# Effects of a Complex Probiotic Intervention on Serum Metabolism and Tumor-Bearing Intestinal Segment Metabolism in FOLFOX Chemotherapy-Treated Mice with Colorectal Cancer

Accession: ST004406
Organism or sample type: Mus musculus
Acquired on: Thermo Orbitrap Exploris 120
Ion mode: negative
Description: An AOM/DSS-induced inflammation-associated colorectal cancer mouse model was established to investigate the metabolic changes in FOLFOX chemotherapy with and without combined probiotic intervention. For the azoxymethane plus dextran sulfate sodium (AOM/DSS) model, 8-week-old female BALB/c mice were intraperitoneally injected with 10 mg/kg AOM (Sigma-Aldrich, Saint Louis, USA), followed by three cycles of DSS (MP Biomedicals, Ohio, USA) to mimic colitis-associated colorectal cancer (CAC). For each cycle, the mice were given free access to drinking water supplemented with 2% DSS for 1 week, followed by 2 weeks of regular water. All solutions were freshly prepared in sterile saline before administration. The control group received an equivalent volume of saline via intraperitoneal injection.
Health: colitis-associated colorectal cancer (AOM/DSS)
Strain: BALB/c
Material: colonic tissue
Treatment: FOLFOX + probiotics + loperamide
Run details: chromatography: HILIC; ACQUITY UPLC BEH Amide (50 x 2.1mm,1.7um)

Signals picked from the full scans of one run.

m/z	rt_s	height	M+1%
245.012	88	3.3e5	-
214.995	88	2.5e5	-
158.033	88	2.4e5	-
416.209	88	2.3e5	-
840.574	88	1.9e5	-
140.009	88	1.7e5	-
281.024	88	1.5e5	-
118.014	88	1.4e5	-
486.378	88	1.2e5	-
197.044	88	1.2e5	-
462.333	88	1.2e5	-
237.054	89	1.3e6	-
385.015	89	4.2e5	-
359.993	89	3.6e5	-
400.989	89	3.3e5	-
311.167	89	2.4e5	-
375.967	89	2.2e5	-
101.034	89	2.1e5	-
225.926	89	1.6e5	-
278.050	89	1.5e5	-
496.294	89	1.3e5	-
397.258	89	1.3e5	-
297.152	89	1.1e5	-
181.050	90	8.7e5	-
155.983	90	4.7e5	-
156.004	90	3.7e5	-
234.062	90	1.6e5	-
399.094	90	1.5e5	-
98.049	90	1.4e5	-
191.013	90	1.4e5	-
315.137	90	1.4e5	-
279.147	90	1.3e5	-
301.129	90	1.1e5	-
371.242	90	3.2e5	-
192.066	90	2.0e5	-
163.039	90	2.0e5	-
171.957	90	1.9e5	-
164.057	91	2.1e5	-
577.372	91	2.0e5	-
277.028	91	1.9e5	-
198.907	91	1.8e5	-
257.042	91	1.4e5	-
157.980	91	1.4e5	-
193.071	91	1.3e5	-
434.238	91	1.2e5	-
325.183	92	4.8e5	-
162.041	92	4.0e5	-
238.053	92	3.9e5	-
117.928	92	2.3e5	-
160.993	92	1.7e5	-
160.076	92	1.7e5	-
290.051	92	5.3e5	-
289.066	92	4.0e5	-
196.001	92	2.7e5	-
227.007	92	2.5e5	-
332.072	92	2.4e5	-
183.001	92	2.2e5	-
197.056	92	2.1e5	-
242.996	92	1.9e5	-
146.024	92	1.6e5	-
519.280	92	1.2e5	-
202.066	92	1.1e5	-
102.031	93	1.0e6	-
572.241	93	8.9e5	27
410.150	93	8.8e5	14
374.174	93	7.3e5	16
588.215	93	6.0e5	24
599.260	93	5.5e5	32
615.233	93	5.3e5	25
263.139	93	4.7e5	-
305.054	93	3.7e5	-
185.038	93	2.5e5	-
82.954	93	1.8e5	-
294.077	93	1.6e5	-
612.259	93	1.3e5	-
307.050	93	1.2e5	-
182.988	93	1.2e5	-
546.299	93	1.1e5	-
461.321	93	1.1e5	-
437.169	94	7.0e5	22
98.020	94	6.3e5	-
392.209	94	3.6e5	-
655.274	94	3.4e5	-
99.021	94	3.3e5	-
517.281	94	3.1e5	-
240.935	94	2.9e5	-
470.276	94	2.9e5	-
596.285	94	2.4e5	-
868.606	94	2.1e5	-
497.299	94	2.0e5	-
408.189	94	2.0e5	-
434.302	94	1.7e5	-
842.590	94	1.5e5	-
472.276	94	1.3e5	-
97.999	94	1.2e5	-
224.961	94	6.2e5	-
141.980	94	5.3e5	-
261.127	94	4.5e5	-
219.038	94	4.1e5	-
372.212	94	3.6e5	-
